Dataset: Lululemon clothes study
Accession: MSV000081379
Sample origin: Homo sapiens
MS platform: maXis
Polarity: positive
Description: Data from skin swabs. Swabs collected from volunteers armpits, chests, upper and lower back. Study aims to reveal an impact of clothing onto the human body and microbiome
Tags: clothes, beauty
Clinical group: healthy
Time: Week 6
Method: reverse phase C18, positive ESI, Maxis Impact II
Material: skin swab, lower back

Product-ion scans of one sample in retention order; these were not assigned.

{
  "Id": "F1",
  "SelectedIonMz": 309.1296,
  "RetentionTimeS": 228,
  "data": [[159.1018, 21], [169.1139, 18], [173.0078, 24], [179.0716, 19], [220.0339, 16], [243.0853, 13], [244.8958, 16], [255.0559, 24], [255.0877, 12], [275.1988, 9], [289.1272, 18], [291.1880, 13], [304.1109, 16], [305.1467, 21], [307.1513, 20], [309.1313, 100]]
}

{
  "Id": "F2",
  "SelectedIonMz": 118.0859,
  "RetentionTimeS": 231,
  "data": [[117.8464, 17], [118.0881, 100]]
}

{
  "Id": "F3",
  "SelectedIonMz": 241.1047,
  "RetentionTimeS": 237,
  "data": [[85.1024, 24], [124.0393, 20], [125.0550, 18], [153.0688, 27], [167.0152, 23], [172.0297, 25], [175.0440, 16], [181.9883, 25], [194.8925, 21], [203.0628, 29], [213.0394, 19], [223.0785, 21], [224.1267, 12], [231.0515, 19], [241.1050, 100]]
}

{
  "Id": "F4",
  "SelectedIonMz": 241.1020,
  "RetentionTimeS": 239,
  "data": [[177.9170, 18], [181.0869, 19], [183.0672, 29], [195.0980, 22], [222.1068, 25], [241.1039, 100]]
}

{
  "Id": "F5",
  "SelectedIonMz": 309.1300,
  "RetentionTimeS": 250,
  "data": [[137.0573, 16], [151.1040, 23], [206.8815, 17], [220.1611, 28], [221.0248, 17], [227.0099, 13], [252.8789, 15], [259.1273, 15], [261.8046, 10], [284.0603, 27], [287.9097, 25], [292.8541, 11], [292.9086, 26], [301.9030, 27], [309.1271, 100]]
}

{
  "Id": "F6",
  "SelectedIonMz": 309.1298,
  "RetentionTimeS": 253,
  "data": [[83.9416, 9], [99.0795, 13], [155.1057, 6], [187.1449, 13], [230.9243, 17], [262.1398, 10], [270.0041, 10], [309.1257, 100]]
}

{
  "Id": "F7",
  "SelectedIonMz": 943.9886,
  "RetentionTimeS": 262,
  "data": [[101.0637, 14], [222.0831, 9], [233.0750, 11], [337.1789, 15], [354.1088, 16], [372.1639, 20], [401.0568, 12], [419.2534, 17], [445.1472, 10], [455.2586, 18], [512.2724, 8], [540.2289, 10], [565.1060, 11], [566.2144, 8], [603.1782, 8], [618.1532, 16], [623.0051, 11], [662.8259, 11], [688.6729, 18], [697.1810, 11], [709.6193, 11], [734.6153, 12], [734.8582, 10], [798.5902, 12], [828.7589, 9], [924.5940, 18], [928.4675, 8], [943.9894, 100]]
}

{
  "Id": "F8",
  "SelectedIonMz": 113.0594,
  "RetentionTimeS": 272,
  "data": [[113.0608, 100]]
}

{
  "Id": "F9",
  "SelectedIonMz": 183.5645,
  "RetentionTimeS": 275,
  "data": [[113.0641, 25], [115.0014, 18], [124.9908, 42], [132.9665, 23], [143.0013, 71], [156.1344, 13], [159.9665, 29], [161.0146, 46], [161.9786, 24], [163.0261, 37], [163.0495, 62], [169.0184, 27], [172.0298, 27], [172.0562, 100], [177.9810, 22], [179.0106, 31], [179.0211, 23], [181.0376, 53], [181.0634, 97]]
}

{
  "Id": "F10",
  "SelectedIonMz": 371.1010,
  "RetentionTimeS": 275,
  "data": [[113.0606, 7], [114.0622, 8], [137.1367, 10], [161.0152, 7], [163.0286, 10], [179.0213, 6], [181.0387, 6], [203.1038, 7], [231.0474, 11], [249.0641, 7], [257.0681, 12], [259.0442, 9], [275.0804, 37], [277.0857, 7], [281.1781, 10], [285.0685, 7], [303.0723, 7], [311.8737, 11], [313.2468, 6], [325.1011, 9], [328.1135, 6], [333.0087, 12], [343.1088, 19], [346.9839, 12], [353.2365, 7], [365.2011, 6], [369.1200, 7], [371.1014, 100]]
}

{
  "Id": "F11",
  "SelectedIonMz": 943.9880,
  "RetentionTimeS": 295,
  "data": [[177.0467, 26], [245.9190, 24], [249.1054, 17], [385.1841, 23], [453.2675, 19], [496.4356, 6], [553.2291, 17], [596.9382, 24], [598.7885, 11], [738.2895, 15], [743.0644, 27], [750.6402, 16], [768.9855, 11], [771.3730, 10], [798.3248, 21], [808.6721, 22], [815.1411, 17], [818.7327, 17], [902.7482, 24], [904.6400, 12], [940.8929, 19], [943.9913, 100]]
}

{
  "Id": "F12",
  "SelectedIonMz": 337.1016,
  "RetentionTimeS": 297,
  "data": [[208.0657, 22], [238.0840, 29], [267.0891, 18], [289.8010, 11], [293.8903, 14], [335.0603, 21], [335.2462, 17], [337.1058, 100]]
}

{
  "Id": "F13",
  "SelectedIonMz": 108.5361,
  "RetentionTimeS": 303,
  "data": [[96.0073, 21], [97.5157, 16], [98.5107, 100], [100.0332, 23]]
}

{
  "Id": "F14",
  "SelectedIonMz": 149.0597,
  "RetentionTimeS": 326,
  "data": [[105.0310, 22], [121.0738, 8], [149.0577, 100]]
}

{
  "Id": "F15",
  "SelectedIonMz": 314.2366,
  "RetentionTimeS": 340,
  "data": [[149.0604, 21], [150.0579, 27], [187.1092, 26], [247.0476, 21], [251.2061, 19], [264.9554, 16], [270.1379, 38], [273.0983, 20], [295.1176, 17], [296.2888, 45], [297.2391, 22], [297.9502, 25], [314.2368, 100]]
}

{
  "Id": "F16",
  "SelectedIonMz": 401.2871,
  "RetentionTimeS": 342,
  "data": [[149.1278, 3], [209.1076, 10], [217.0784, 7], [225.1446, 8], [228.0525, 10], [243.1230, 7], [268.9549, 8], [282.2778, 11], [291.1087, 5], [300.1757, 12], [307.1125, 12], [333.1359, 12], [368.1832, 4], [381.2551, 8], [399.2087, 5], [399.3082, 8], [401.2859, 100]]
}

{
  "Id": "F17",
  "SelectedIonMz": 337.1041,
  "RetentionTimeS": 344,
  "data": [[201.1246, 22], [212.9230, 21], [218.8718, 15], [273.1086, 19], [285.8522, 20], [317.1924, 10], [328.9289, 12], [335.1778, 11], [335.2435, 16], [337.1031, 100]]
}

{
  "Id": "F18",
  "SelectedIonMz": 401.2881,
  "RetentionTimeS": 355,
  "data": [[199.1415, 24], [208.9724, 27], [234.1680, 17], [245.1863, 23], [253.1835, 15], [281.1148, 17], [295.8613, 14], [295.9709, 27], [296.2932, 85], [296.3445, 22], [297.2963, 61], [297.8961, 20], [318.8834, 13], [344.1779, 27], [355.1446, 21], [358.0891, 19], [359.1677, 15], [367.1792, 22], [367.2708, 22], [368.8678, 18], [370.1004, 31], [390.8929, 26], [395.4775, 12], [396.7577, 10], [399.2846, 20], [399.3579, 17], [399.4716, 20], [401.2900, 100]]
}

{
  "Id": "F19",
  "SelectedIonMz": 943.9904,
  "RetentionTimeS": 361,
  "data": [[227.1270, 17], [279.1014, 18], [301.1666, 19], [330.8207, 24], [357.1359, 20], [439.1716, 15], [443.1747, 17], [449.0339, 39], [539.2390, 15], [558.0650, 19], [597.1433, 19], [679.8224, 16], [717.0073, 14], [776.9761, 14], [800.7360, 22], [807.9315, 31], [818.4261, 18], [839.6647, 15], [843.6974, 24], [852.1349, 17], [860.9883, 16], [879.1630, 14], [879.6945, 19], [886.4706, 14], [940.0758, 21], [941.1996, 14], [942.4770, 15], [943.9907, 100]]
}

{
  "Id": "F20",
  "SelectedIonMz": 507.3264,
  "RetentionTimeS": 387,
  "data": [[95.0847, 25], [108.0887, 18], [133.1065, 31], [238.9151, 27], [270.8753, 11], [298.1604, 5], [305.1924, 16], [313.1656, 32], [314.8409, 25], [321.9344, 24], [338.2549, 17], [381.1965, 18], [382.7105, 5], [389.7750, 17], [412.2935, 13], [429.3239, 22], [435.2075, 21], [451.2224, 11], [452.7932, 18], [455.3564, 21], [502.1900, 7], [507.3297, 100]]
}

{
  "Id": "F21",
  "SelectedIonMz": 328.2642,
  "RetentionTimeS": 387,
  "data": [[159.1132, 17], [164.8271, 4], [173.1338, 19], [187.1504, 15], [239.7809, 13], [251.2697, 11], [258.2914, 6], [281.2113, 12], [283.1248, 12], [284.2619, 10], [308.8913, 13], [315.0432, 11], [326.2549, 11], [328.2621, 100]]
}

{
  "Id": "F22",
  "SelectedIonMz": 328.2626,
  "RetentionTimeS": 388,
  "data": [[159.1121, 16], [165.1187, 18], [173.1416, 21], [173.7843, 11], [185.1385, 19], [186.1383, 11], [198.1393, 14], [211.1485, 16], [217.0432, 15], [252.8696, 14], [258.9768, 9], [263.1663, 11], [263.2115, 13], [281.1846, 9], [291.1086, 10], [323.2185, 9], [328.2629, 100]]
}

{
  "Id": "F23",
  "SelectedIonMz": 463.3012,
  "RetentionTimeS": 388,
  "data": [[171.0569, 12], [175.0651, 13], [193.0454, 7], [257.1756, 11], [273.1581, 5], [323.1505, 16], [343.2102, 9], [359.8696, 10], [370.2993, 8], [372.7559, 8], [383.1510, 12], [383.8803, 12], [385.2589, 9], [394.3294, 10], [395.1873, 11], [401.2643, 8], [409.2382, 7], [409.8024, 15], [420.1797, 9], [425.2322, 8], [426.5021, 14], [430.1290, 9], [430.2942, 10], [433.2861, 13], [443.1705, 6], [445.2776, 10], [463.2985, 100]]
}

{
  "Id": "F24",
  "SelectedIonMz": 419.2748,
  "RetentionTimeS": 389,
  "data": [[87.9402, 11], [105.0094, 16], [107.0827, 24], [204.8985, 14], [222.9685, 14], [232.0910, 11], [290.9285, 23], [321.8773, 20], [331.9736, 17], [338.1817, 19], [339.3876, 16], [365.1514, 16], [369.9084, 18], [377.3260, 13], [383.1510, 13], [390.0503, 14], [391.8616, 8], [401.1208, 9], [401.1646, 20], [403.1735, 18], [405.1593, 16], [410.4799, 9], [411.1661, 11], [417.2619, 16], [419.2762, 100]]
}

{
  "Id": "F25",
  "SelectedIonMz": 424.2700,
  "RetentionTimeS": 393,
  "data": [[89.0722, 28], [133.0832, 33], [134.0984, 22], [199.0202, 18], [200.8732, 21], [210.9543, 18], [225.1114, 29], [237.1788, 18], [239.1486, 34], [259.9998, 27], [269.9220, 27], [274.0702, 18], [282.7794, 33], [283.1747, 17], [289.1577, 29], [291.1761, 14], [324.2859, 31], [324.3153, 14], [327.1936, 14], [330.1976, 34], [340.1581, 23], [362.2228, 22], [407.3362, 45], [409.3424, 14], [410.2777, 17], [419.3712, 22], [422.2595, 22], [424.2741, 100]]
}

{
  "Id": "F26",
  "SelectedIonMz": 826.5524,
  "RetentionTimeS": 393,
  "data": [[240.1323, 16], [248.1727, 16], [262.1848, 16], [288.9275, 25], [318.0120, 22], [337.0981, 20], [346.1491, 14], [353.1679, 15], [355.1661, 24], [361.1888, 17], [372.6670, 19], [393.1592, 12], [396.7250, 28], [425.1290, 22], [433.2026, 19], [480.7475, 14], [508.2592, 15], [560.0372, 15], [623.3873, 20], [652.7837, 15], [686.3746, 16], [787.4741, 18], [800.4025, 12], [806.5782, 18], [821.5387, 13], [822.0354, 15], [824.3723, 21], [826.5641, 100]]
}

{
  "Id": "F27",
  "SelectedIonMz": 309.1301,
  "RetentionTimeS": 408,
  "data": [[97.0952, 12], [135.1172, 10], [179.0475, 10], [200.0356, 13], [209.0120, 12], [218.8596, 10], [220.1756, 8], [258.8449, 9], [275.1854, 10], [283.0874, 3], [293.2423, 11], [301.0899, 12], [306.1493, 12], [309.1303, 100]]
}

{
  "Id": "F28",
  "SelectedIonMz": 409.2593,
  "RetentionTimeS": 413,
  "data": [[89.0585, 23], [133.0879, 16], [176.1521, 20], [190.1095, 19], [195.1258, 16], [223.1555, 11], [256.1574, 5], [271.1994, 20], [296.9130, 14], [339.8311, 22], [350.8481, 16], [373.4438, 23], [407.2015, 11], [409.2573, 100]]
}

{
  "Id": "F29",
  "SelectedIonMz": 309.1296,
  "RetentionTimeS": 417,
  "data": [[151.8637, 14], [200.8561, 10], [277.8745, 10], [305.9577, 10], [307.2218, 9], [309.1276, 100]]
}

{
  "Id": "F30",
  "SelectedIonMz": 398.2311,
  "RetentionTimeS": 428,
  "data": [[210.0907, 38], [223.1172, 40], [239.0506, 29], [240.0973, 25], [250.0905, 35], [251.9331, 9], [256.0878, 37], [259.1307, 53], [266.0689, 29], [267.0866, 25], [295.1558, 37], [296.1077, 26], [296.1454, 43], [299.0208, 26], [311.2163, 32], [338.1011, 37], [349.8162, 34], [353.9628, 44], [396.3250, 46], [398.2353, 100]]
}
